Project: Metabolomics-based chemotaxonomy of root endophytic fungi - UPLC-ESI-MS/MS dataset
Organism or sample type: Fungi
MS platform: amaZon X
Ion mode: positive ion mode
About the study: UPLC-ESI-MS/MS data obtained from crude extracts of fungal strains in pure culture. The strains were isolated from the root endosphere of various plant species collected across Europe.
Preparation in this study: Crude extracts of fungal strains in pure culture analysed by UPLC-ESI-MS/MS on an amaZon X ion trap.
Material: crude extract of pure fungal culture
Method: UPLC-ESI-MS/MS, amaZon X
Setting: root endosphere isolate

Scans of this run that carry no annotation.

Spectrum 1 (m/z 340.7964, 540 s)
large (> 25 %)	155.1798, 186.2392, 200.1770
small (≤ 25 %)	154.8332, 156.2035, 157.1288, 201.1187, 205.1132, 207.1322, 209.0746, 224.0352, 233.0215, 234.0541, 279.8969, 280.2275, 293.8273, 295.0462, 300.8343, 321.2493, 322.1547, 323.1952, 329.0197

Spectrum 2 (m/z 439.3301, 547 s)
large (> 25 %)	225.1248, 265.1512, 267.1028, 403.2116, 421.2281
small (≤ 25 %)	226.1393, 249.1096, 263.1514, 264.1608, 266.1275, 268.1193, 284.1525, 285.1505, 291.2477, 375.2521, 393.2323, 404.2677, 405.2549, 420.1650, 420.4613, 422.1480, 423.2546

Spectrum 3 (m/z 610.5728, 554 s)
large (> 25 %)	592.2734, 593.2442
small (≤ 25 %)	314.2387, 315.2245, 321.1690, 356.2150, 395.1600, 407.1744, 413.2051, 419.2535, 425.2462, 426.2984, 453.3323, 463.2167, 481.2567, 482.3559, 524.2921, 525.2946, 540.2344, 542.2357, 543.1185, 594.2772

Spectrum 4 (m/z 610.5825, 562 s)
large (> 25 %)	591.1616, 592.2390, 593.2864
small (≤ 25 %)	313.1741, 314.2142, 407.2619, 425.1995, 451.1873, 465.3245, 472.1693, 481.2414, 490.1298, 492.1174, 542.1836, 544.2311, 548.3301, 549.1899, 551.0352, 552.1249, 581.3616, 593.9609, 594.2366

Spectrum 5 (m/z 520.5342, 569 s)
large (> 25 %)	184.0621, 502.2852, 503.2880
small (≤ 25 %)	185.1364, 410.2733, 492.0531, 501.3167, 504.4044

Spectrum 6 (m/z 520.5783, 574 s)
large (> 25 %)	502.3083, 503.2923
small (≤ 25 %)	184.0594, 504.2943

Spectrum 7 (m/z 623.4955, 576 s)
large (> 25 %)	203.0334, 369.1367, 423.1877, 424.1875, 477.1741, 478.3260, 495.2010, 509.5187, 510.2768, 551.1160, 552.1930, 569.1768, 606.1890
small (≤ 25 %)	496.2415, 511.2811, 536.0792, 565.0552, 570.0611, 604.0546, 604.2379, 605.3080, 607.3311

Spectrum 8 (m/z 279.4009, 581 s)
large (> 25 %)	121.1123, 149.1397, 177.0517, 191.0732, 208.0747, 209.0697
small (≤ 25 %)	107.1476, 109.1464, 123.1163, 131.1170, 135.0910, 137.0938, 145.0956, 159.0339, 163.0795, 165.1122, 167.1083, 181.0678, 207.1396, 219.1393, 247.2195, 264.1226

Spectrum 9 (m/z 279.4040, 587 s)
large (> 25 %)	121.1002, 135.1341, 145.1621, 149.0740, 177.0698, 181.0443, 191.1033, 208.0827
small (≤ 25 %)	107.1235, 109.1020, 131.0578, 150.1235, 161.1351, 163.1075, 167.0358, 168.1558, 169.1636, 173.0969, 174.0656, 205.0483, 209.0744, 210.0217

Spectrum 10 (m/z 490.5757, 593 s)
large (> 25 %)	454.3087, 455.3002, 472.2946, 473.2512
small (≤ 25 %)	230.0303, 248.0423, 256.0891, 274.0775, 292.1185, 298.1943, 316.1969, 436.2715, 437.3072, 456.2628, 474.2333

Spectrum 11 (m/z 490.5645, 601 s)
large (> 25 %)	454.3047, 472.2397, 473.2613
small (≤ 25 %)	247.9574, 292.0887, 293.1343, 316.2000, 360.2282, 377.2148, 379.2250, 381.1439, 436.2478, 437.2282, 444.1472, 445.2470, 446.1829, 453.1427, 455.2873, 456.2751, 471.2674, 474.2793, 475.1589

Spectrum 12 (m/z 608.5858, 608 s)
large (> 25 %)	478.3542, 496.3284, 497.3178
small (≤ 25 %)	236.0661, 479.3477, 480.3421, 498.3636

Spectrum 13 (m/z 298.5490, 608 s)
large (> 25 %)	117.0220, 140.9664, 158.0217, 163.2092, 183.1156, 199.9045, 202.8964, 207.9281, 209.1778, 251.0208, 253.1967, 263.2407, 279.0913, 279.9001, 280.1216, 281.1156, 282.2719, 289.7581
small (≤ 25 %)	153.1760, 165.0206, 175.1161, 245.2933

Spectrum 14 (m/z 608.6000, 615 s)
large (> 25 %)	496.3564, 497.3338, 498.3453
small (≤ 25 %)	478.3530, 479.3385, 480.4064

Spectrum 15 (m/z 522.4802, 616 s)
large (> 25 %)	184.1073, 504.3387, 505.2961
small (≤ 25 %)	502.3703, 503.3700, 506.2701

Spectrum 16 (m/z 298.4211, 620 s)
large (> 25 %)	125.1460, 145.0533, 148.0835, 268.2330, 270.1261, 271.2667
small (≤ 25 %)	138.8389, 225.9234, 251.9910, 254.2721, 296.7631

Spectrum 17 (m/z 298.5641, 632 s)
large (> 25 %)	179.1157, 279.1082, 280.0496, 281.1976
small (≤ 25 %)	139.9892, 141.0215, 145.0530, 158.1672, 163.0798, 168.1779, 189.1774, 193.0531, 218.0199, 243.1472, 253.1466, 255.1765, 255.9291, 267.1783, 275.0528, 277.1765

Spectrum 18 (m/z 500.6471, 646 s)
large (> 25 %)	482.3704, 483.3442
small (≤ 25 %)	236.1425, 240.0842, 481.4285, 484.3661, 485.2285

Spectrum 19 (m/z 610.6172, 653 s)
large (> 25 %)	498.3586, 499.3738, 500.3602
small (≤ 25 %)	368.0873, 480.3804, 481.4283, 482.3679, 496.3019, 497.3804

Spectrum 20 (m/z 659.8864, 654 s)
large (> 25 %)	232.0808, 303.3033, 336.2169, 428.2548, 430.3014, 549.2332, 641.4086, 642.3008, 643.3702, 644.3344
small (≤ 25 %)	214.0815, 359.2719, 360.3524, 377.4051, 384.3306, 412.3191, 429.3192, 443.2097, 513.3029, 515.2633, 624.2673, 626.3502

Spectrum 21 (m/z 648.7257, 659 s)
large (> 25 %)	336.1606, 435.2426, 463.2151, 535.2322, 549.2405
small (≤ 25 %)	218.1329, 250.0913, 322.1546, 323.1703, 337.1804, 354.2206, 355.1755, 436.2365, 449.2184, 453.3043, 464.2190, 479.1825, 536.2451, 537.3027, 550.2914, 576.2529, 620.3354

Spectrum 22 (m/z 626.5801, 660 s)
large (> 25 %)	196.1167, 214.1238, 385.1920, 413.2103, 513.2053, 598.2775
small (≤ 25 %)	186.0995, 197.1115, 200.1029, 215.1732, 232.1253, 314.1963, 315.1431, 384.8408, 414.2926, 427.1381, 431.2410, 485.3461, 498.2768, 514.2481, 599.2565, 608.2695

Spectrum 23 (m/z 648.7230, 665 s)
large (> 25 %)	435.1901, 463.2238, 535.2946, 536.2249
small (≤ 25 %)	218.1225, 308.0829, 322.1672, 336.1634, 337.1644, 350.1970, 354.2392, 421.2578, 436.2084, 449.2639, 453.2494, 464.1842, 465.1709, 521.2286, 522.2077, 549.2925, 550.2156, 563.2542

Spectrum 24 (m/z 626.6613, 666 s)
large (> 25 %)	196.1325, 210.1389, 214.1212, 413.2370, 513.2070, 598.2934
small (≤ 25 %)	186.0918, 197.1027, 228.1197, 385.2272, 399.2127, 414.2589, 441.3611, 499.2988, 500.2119, 514.2148, 543.2489, 597.7932, 599.1569, 607.3776, 608.2156, 609.1967

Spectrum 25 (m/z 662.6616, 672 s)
large (> 25 %)	336.1609, 549.2751, 550.2596
small (≤ 25 %)	218.1330, 236.1645, 337.1627, 354.1763, 449.2559, 450.2431, 551.2468

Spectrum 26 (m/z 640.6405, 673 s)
large (> 25 %)	196.1404, 214.1212, 427.2453, 527.2717
small (≤ 25 %)	186.2023, 197.1236, 215.1291, 314.2027, 399.0978, 428.2322, 445.0894, 528.2783, 529.2895, 612.2985, 613.2898

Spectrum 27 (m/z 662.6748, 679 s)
large (> 25 %)	336.1353, 449.2408, 549.2454, 550.2390
small (≤ 25 %)	218.1307, 219.1353, 236.0528, 337.1506, 354.1588, 355.1511, 450.2317, 451.2692, 467.2580, 551.2365

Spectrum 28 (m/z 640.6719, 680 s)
large (> 25 %)	196.0972, 214.1210, 427.2018, 527.2141
small (≤ 25 %)	185.9924, 197.0646, 197.2427, 215.1324, 268.1545, 428.1824, 445.0392, 445.2381, 527.6328, 528.3055, 529.3311, 612.2521, 613.2728, 613.5160

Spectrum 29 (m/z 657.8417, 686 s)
large (> 25 %)	640.3663, 641.2697
small (≤ 25 %)	642.2841

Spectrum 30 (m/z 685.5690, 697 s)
large (> 25 %)	640.3020, 641.2725
small (≤ 25 %)	196.1194, 214.1185, 330.0524, 332.1441, 334.1779, 335.1179, 376.1900, 378.1725, 406.1413, 407.3292, 408.1631, 427.1987, 469.1626, 496.1573, 503.3160, 508.7075, 593.8470, 642.2515, 666.2477, 667.2328
